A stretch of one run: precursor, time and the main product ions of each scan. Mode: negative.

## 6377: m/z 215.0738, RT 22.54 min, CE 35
masses: [65.9571,66.9649,74.9928,92.0494,93.0527,132.9832,138.0386,139.0419,142.9964,143.9999,144.0078,147.1000,148.9610,149.1156,159.0109,174.9406,192.9513,215.0737]
heights: [12,21,2,2,4,2,3,2,4,5,4,8,14,14,3,3,2,100]

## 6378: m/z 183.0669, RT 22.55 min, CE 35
masses: [60.0538,65.0134,74.9926,76.9902,77.9831,109.1319,130.0401,141.0009,142.0403,142.9621,143.0481,148.9614,156.0558,157.0513,183.0671]
heights: [8,16,25,35,9,9,15,10,21,11,39,10,78,15,100]

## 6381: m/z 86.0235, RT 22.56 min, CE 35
masses: [68.9811,71.9462,86.0236]
heights: [3,3,100]

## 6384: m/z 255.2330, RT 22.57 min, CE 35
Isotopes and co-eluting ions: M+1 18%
masses: [74.9926,76.9902,172.9765,207.9484,215.9439,226.9950,228.0889,228.9329,228.9447,229.9328,229.9447,237.9485,241.9113,241.9228,241.9345,242.9216,250.9396,255.2330]
heights: [3,1,2,3,2,1,2,4,2,1,2,1,2,4,3,2,4,100]

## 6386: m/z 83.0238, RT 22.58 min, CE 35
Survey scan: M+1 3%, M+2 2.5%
masses: [65.0134,65.9974,68.0005,83.0240]
heights: [2,1,1,100]

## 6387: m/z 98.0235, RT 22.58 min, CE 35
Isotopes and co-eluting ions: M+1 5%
masses: [66.0086,70.0287,72.0391,80.0130,80.0243,98.0236]
heights: [5,4,1,2,3,100]

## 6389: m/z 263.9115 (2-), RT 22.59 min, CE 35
masses: [202.9476,215.9372,222.2137,224.9425,225.4428,228.9271,237.9201,237.9324,238.4334,250.9100,250.9221,251.4224,259.4284,259.9268,260.4280,263.9120,272.4180,272.9174]
heights: [24,49,17,100,26,26,16,82,36,21,56,27,16,34,13,24,15,15]

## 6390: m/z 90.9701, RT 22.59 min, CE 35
masses: [50.0024,59.9661,64.0180,65.0133,74.9895,90.9702]
heights: [8,1,1,1,11,100]

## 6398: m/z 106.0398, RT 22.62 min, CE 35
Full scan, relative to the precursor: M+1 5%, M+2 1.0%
masses: [64.0181,65.0134,79.0291,106.0400]
heights: [10,15,1,100]

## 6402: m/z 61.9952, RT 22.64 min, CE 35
masses: [60.9919,61.9872,61.9953]
heights: [1,100,60]

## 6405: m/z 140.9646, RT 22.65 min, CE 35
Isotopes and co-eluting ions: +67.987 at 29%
masses: [63.9613,74.9926,99.0552]
heights: [5,100,3]

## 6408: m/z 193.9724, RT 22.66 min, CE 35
masses: [56.9475,65.0133,82.0396,88.9559,97.0396,109.0396,167.0351,191.9753,193.9727]
heights: [1,1,2,1,2,2,1,3,100]

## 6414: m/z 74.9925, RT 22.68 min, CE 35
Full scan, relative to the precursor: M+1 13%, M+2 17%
masses: [74.9926]
heights: [100]

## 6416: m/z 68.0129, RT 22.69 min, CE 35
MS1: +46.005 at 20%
masses: [50.0025,65.9974,68.0130]
heights: [31,3,100]

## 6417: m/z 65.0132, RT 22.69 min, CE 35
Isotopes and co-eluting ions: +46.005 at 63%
masses: [64.0055,65.0134]
heights: [3,100]

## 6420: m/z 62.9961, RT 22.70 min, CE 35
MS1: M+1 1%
masses: [62.9962]
heights: [100]

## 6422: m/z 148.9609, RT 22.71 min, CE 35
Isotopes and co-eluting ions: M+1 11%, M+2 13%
masses: [65.0134,74.9926,75.9934,106.0399,148.9610]
heights: [1,59,1,4,100]

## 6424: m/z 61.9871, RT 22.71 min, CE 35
masses: [60.9919,61.9872,61.9953]
heights: [1,100,65]

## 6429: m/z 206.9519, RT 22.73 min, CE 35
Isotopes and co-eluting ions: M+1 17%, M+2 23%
masses: [74.9925,132.9833,206.9520]
heights: [1,7,100]

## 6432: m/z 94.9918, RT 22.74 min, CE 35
masses: [68.0130,76.9689,94.9919]
heights: [3,100,62]

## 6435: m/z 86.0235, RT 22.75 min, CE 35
masses: [51.0072,57.9923,58.0286,66.0206,68.0130,69.0473,86.0236]
heights: [2,4,2,2,3,2,100]

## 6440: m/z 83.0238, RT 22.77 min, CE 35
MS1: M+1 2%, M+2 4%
masses: [65.0134,65.9973,68.0005,83.0239]
heights: [2,1,1,100]

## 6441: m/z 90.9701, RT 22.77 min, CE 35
masses: [50.0024,50.0507,64.0181,74.9896,90.9702]
heights: [10,1,2,11,100]

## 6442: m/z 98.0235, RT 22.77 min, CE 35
masses: [66.0086,68.0130,68.0242,70.0287,75.0929,80.0130,80.0243,89.0732,98.0236]
heights: [4,2,1,4,1,4,3,1,100]

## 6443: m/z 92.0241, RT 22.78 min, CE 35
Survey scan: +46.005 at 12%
masses: [50.0025,65.0134,92.0243]
heights: [7,100,57]

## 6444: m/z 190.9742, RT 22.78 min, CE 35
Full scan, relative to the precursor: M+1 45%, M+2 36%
masses: [74.9926,90.9702,108.0556,132.9833,150.9589,164.9388,190.9744]
heights: [1,2,1,1,1,4,100]

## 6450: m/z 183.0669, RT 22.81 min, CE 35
masses: [61.9076,65.0134,74.9926,76.9902,89.0132,90.0086,99.9470,102.9604,129.0450,141.0007,142.0405,142.9624,143.0480,156.0561,157.0514,183.0672]
heights: [7,11,37,100,11,8,7,6,12,15,11,18,30,71,16,66]

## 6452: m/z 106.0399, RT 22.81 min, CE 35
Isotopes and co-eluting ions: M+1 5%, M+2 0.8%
masses: [64.0181,65.0133,65.9973,79.0290,106.0399]
heights: [10,16,1,1,100]

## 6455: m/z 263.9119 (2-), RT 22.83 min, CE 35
masses: [74.9926,215.9375,216.4376,217.3659,224.9426,225.4431,228.9272,229.4277,237.9323,238.4328,250.9104,250.9225,251.4228,259.4283,259.9267,263.9115,272.4187,272.9161]
heights: [16,55,27,49,95,37,29,19,100,38,27,82,33,35,31,22,16,20]

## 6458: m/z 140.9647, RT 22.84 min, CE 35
masses: [63.9613,74.9926,99.0553,114.0088,140.9648]
heights: [6,100,3,3,2]

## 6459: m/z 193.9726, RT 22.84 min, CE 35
masses: [61.0453,61.9872,68.9721,75.1006,81.0446,82.0400,83.0237,91.0290,109.0396,110.0346,111.0551,123.0554,124.0505,130.8714,135.0186,137.1506,191.9749,193.9726]
heights: [1,2,2,2,2,3,2,2,3,2,2,1,2,2,2,1,4,100]

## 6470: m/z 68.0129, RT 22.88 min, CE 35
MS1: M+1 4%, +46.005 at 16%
masses: [50.0024,65.9973,68.0130]
heights: [35,3,100]

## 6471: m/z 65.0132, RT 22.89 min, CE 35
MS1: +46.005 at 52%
masses: [64.0056,65.0133]
heights: [2,100]

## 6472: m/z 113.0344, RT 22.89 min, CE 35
masses: [58.0288,68.9946,71.0240,72.0081,86.0237,113.0346]
heights: [3,100,10,3,4,16]

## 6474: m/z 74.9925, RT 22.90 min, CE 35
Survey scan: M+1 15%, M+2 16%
masses: [74.9926]
heights: [100]

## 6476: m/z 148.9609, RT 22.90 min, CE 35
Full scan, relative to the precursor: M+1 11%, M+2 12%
masses: [74.9926,106.0398,122.0347,148.9610]
heights: [54,3,1,100]

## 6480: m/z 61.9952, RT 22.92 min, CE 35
masses: [60.9919,61.9872,61.9953]
heights: [1,100,65]

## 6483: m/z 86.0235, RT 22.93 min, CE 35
masses: [52.0755,58.0287,59.0128,68.0131,71.9794,86.0236]
heights: [2,3,2,3,2,100]

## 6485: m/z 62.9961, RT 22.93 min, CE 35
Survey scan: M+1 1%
masses: [62.9962]
heights: [100]

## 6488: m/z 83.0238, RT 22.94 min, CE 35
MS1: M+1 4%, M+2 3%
masses: [65.0133,65.9974,68.0004,83.0239]
heights: [3,1,1,100]

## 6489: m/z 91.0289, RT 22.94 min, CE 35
masses: [50.0024,63.9464,64.0181,74.9896,91.0290]
heights: [18,3,5,28,100]

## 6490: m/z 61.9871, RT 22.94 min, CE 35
masses: [60.9920,61.9872,61.9953]
heights: [1,100,69]

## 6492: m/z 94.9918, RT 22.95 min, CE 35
masses: [68.0130,76.9688,94.9918]
heights: [5,100,71]

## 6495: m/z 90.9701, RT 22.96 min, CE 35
masses: [50.0025,64.0181,65.0133,66.0696,74.9896,78.9869,90.9702]
heights: [9,1,1,1,9,1,100]

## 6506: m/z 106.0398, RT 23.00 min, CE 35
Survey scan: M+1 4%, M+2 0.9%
masses: [64.0181,65.0133,65.9974,79.0290,106.0400]
heights: [10,16,1,1,100]

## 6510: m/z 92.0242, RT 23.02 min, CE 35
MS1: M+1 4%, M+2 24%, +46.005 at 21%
masses: [50.0024,65.0133,92.0242]
heights: [6,100,53]

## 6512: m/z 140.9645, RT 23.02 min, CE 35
masses: [63.9612,74.9926,99.0552,114.0086]
heights: [5,100,5,3]

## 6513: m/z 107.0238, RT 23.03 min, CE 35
masses: [64.0055,65.0133,65.9974,66.0086]
heights: [4,100,9,6]

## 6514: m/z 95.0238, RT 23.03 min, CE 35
masses: [68.0130,76.9689,78.9177,95.0239]
heights: [5,100,2,8]

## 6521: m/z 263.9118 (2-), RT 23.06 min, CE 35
masses: [134.0463,202.9476,215.9373,216.4378,224.9424,224.9535,225.4428,228.9262,237.9325,238.4332,250.9107,250.9222,250.9345,251.4225,259.4287,259.9269,263.9123,272.9171]
heights: [16,24,65,34,83,16,37,38,100,43,16,86,16,40,34,42,27,18]

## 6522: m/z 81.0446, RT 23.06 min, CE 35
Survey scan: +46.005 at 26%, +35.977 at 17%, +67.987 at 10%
masses: [64.0181,65.0133,81.0446]
heights: [5,18,100]

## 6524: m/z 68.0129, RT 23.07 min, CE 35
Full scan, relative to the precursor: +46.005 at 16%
masses: [50.0024,65.9974,68.0130]
heights: [35,3,100]

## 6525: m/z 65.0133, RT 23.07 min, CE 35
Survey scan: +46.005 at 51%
masses: [64.0055,65.0133]
heights: [2,100]

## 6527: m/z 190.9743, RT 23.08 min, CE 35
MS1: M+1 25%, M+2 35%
masses: [65.9974,74.9927,90.9702,108.0556,132.9834,148.0511,150.9586,164.0459,164.9387,172.9637,190.9743]
heights: [1,1,2,1,2,1,1,1,5,1,100]

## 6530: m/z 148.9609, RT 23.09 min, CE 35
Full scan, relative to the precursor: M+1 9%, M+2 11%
masses: [65.0133,65.9974,74.9926,75.9934,106.0399,107.0240,122.0238,122.0350,148.9610]
heights: [1,1,58,2,5,1,1,1,100]

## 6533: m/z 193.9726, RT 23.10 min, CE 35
masses: [55.0812,65.9973,68.9820,69.0893,82.0399,109.0396,111.0549,123.0555,125.0345,136.0508,167.0351,167.0454,167.0567,167.0650,176.0460,182.8553,191.9750,193.9726]
heights: [1,1,1,1,1,3,1,2,1,1,2,2,1,1,1,1,3,100]

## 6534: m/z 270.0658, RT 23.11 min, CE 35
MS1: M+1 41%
masses: [63.9613,64.9691,74.9926,146.0968,148.1121,194.0335,212.0747,243.9218,252.9282,265.9174,270.0658]
heights: [3,7,3,2,5,6,100,2,3,5,52]

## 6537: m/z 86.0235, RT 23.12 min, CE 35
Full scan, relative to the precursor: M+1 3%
masses: [51.8934,57.9923,58.0287,59.0127,68.0131,69.0572,75.0831,82.0387,82.0515,86.0236]
heights: [1,3,2,2,2,1,1,1,1,100]

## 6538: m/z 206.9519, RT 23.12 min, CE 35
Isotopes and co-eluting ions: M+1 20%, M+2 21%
masses: [74.9926,132.9833,206.9520]
heights: [1,7,100]

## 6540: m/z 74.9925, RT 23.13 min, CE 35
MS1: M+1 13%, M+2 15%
masses: [74.9926]
heights: [100]

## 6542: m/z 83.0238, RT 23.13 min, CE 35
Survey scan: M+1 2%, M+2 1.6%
masses: [65.0133,65.9973,68.0003,83.0239]
heights: [3,1,1,100]

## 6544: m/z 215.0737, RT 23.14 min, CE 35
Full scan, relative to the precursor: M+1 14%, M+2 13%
masses: [65.9571,66.9649,74.9926,92.0494,93.0528,138.0387,139.0421,142.9964,143.9998,144.0082,147.1000,148.9610,149.1156,158.0077,159.0107,174.9405,192.9512,215.0738]
heights: [10,22,1,2,3,3,2,4,5,4,8,11,13,2,2,3,2,100]

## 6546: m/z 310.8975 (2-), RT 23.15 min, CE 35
masses: [223.9537,236.9440,237.4445,245.9493,246.4491,249.9342,250.4335,258.9397,262.9237,263.4250,271.9290,272.4299,280.9341,284.9183,285.4189,293.9240,297.9074,336.9319]
heights: [27,91,42,31,14,100,56,27,41,15,79,27,24,93,18,31,21,16]

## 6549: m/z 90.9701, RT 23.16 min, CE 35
masses: [50.0025,63.9812,63.9886,63.9969,64.0057,64.0181,64.0227,64.0416,65.0133,74.9897,79.0129,90.9702]
heights: [10,1,1,1,1,1,1,1,1,10,1,100]

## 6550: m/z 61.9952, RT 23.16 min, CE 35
masses: [60.9920,61.9872,61.9953]
heights: [1,100,75]

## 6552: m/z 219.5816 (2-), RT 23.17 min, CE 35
masses: [63.0899,82.0399,83.0239,85.8900,95.5840,120.4183,121.0396,130.1303,131.3123,134.0352,136.0511,148.0511,151.0502,167.5477,177.0775,226.9936,290.7326,311.0277]
heights: [26,100,34,28,25,27,35,26,26,25,31,46,39,29,43,29,31,30]

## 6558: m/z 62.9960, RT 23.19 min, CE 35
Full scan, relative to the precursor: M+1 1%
masses: [62.9962]
heights: [100]

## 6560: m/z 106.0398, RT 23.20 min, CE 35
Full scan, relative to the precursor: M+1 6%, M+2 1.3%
masses: [64.0181,65.0134,79.0290,106.0400]
heights: [9,14,1,100]

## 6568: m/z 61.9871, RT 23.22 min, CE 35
masses: [60.9920,61.9872,61.9953]
heights: [1,100,73]

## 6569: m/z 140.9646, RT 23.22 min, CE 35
masses: [63.9613,74.9926,83.0239,99.0552,111.0190,114.0087]
heights: [6,100,2,4,2,4]

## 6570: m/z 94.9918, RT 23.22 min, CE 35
masses: [68.0130,76.9689,78.9177,94.9918]
heights: [6,100,3,66]

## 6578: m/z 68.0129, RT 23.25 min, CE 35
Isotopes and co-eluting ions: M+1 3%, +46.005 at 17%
masses: [50.0024,65.9974,68.0130]
heights: [39,3,100]

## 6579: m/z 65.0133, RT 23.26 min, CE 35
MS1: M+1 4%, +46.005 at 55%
masses: [64.0055,65.0133]
heights: [3,100]

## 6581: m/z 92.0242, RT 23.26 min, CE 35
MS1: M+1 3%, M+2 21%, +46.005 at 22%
masses: [50.0025,65.0133,92.0242]
heights: [6,100,55]

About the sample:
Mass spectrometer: Q Exactive
Study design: Stable-isotope probing of natural marine microbial communities from Puget Sound seawater spiked with 13C7,15N-labelled homarine. Particulate samples were collected over a time course (0 to 96 hours) to track homarine degradation products, with unamended seawater as control.
Material: standard mix of compounds in water
Run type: standard
Method: HILIC negative mode DDA
This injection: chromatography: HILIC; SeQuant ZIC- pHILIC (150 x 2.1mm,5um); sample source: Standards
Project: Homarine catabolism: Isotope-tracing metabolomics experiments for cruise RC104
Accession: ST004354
